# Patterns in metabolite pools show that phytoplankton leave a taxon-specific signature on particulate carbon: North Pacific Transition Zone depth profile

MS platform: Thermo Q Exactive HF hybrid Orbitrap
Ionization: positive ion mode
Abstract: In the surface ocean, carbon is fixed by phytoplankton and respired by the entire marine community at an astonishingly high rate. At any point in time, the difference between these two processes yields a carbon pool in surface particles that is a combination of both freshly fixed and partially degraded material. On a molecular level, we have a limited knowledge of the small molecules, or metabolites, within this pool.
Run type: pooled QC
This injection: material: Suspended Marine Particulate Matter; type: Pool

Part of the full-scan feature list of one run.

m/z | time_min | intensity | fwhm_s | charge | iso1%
374.858 | 21.89 | 5.8e4 | 79 | - | -
340.883 | 21.89 | 3.1e4 | 20 | - | -
164.930 | 21.90 | 1.3e5 | 237 | - | -
368.841 | 21.90 | 4.7e4 | 114 | - | -
250.892 | 21.90 | 3.2e4 | 115 | - | -
308.886 | 21.93 | 1.3e5 | 115 | - | -
274.910 | 21.93 | 7.5e4 | 23 | - | -
78.956 | 21.93 | 5.2e4 | 228 | - | -
434.812 | 21.93 | 4.4e4 | 70 | - | -
318.900 | 21.93 | 3.5e4 | 18 | - | -
474.805 | 21.93 | 3.0e4 | 90 | - | -
374.884 | 21.93 | 2.7e4 | 81 | - | -
380.901 | 21.93 | 2.5e4 | 56 | - | -
343.896 | 21.95 | 7.4e4 | 151 | - | -
84.912 | 21.95 | 5.6e4 | 15 | - | -
149.060 | 21.97 | 8.7e4 | 522 | - | -
158.154 | 21.97 | 5.6e4 | 567 | - | -
227.514 | 21.97 | 3.2e4 | 10 | - | -
106.066 | 21.97 | 2.9e4 | 61 | - | -
98.097 | 21.98 | 1.7e5 | 3 | - | -
139.087 | 21.98 | 1.7e5 | 3 | - | -
116.071 | 21.98 | 1.4e5 | 4 | - | -
116.107 | 21.98 | 1.3e5 | 5 | - | -
195.088 | 21.98 | 1.2e5 | 5 | - | -
208.156 | 21.98 | 9.4e4 | 4 | - | -
114.055 | 21.98 | 7.8e4 | 4 | - | -
132.066 | 21.98 | 7.8e4 | 5 | - | -
228.069 | 21.98 | 7.7e4 | 10 | - | -
191.129 | 21.98 | 5.7e4 | 5 | - | -
218.140 | 21.98 | 5.6e4 | 6 | - | -
234.134 | 21.98 | 4.6e4 | 6 | - | -
82.053 | 21.98 | 4.0e4 | 6 | - | -
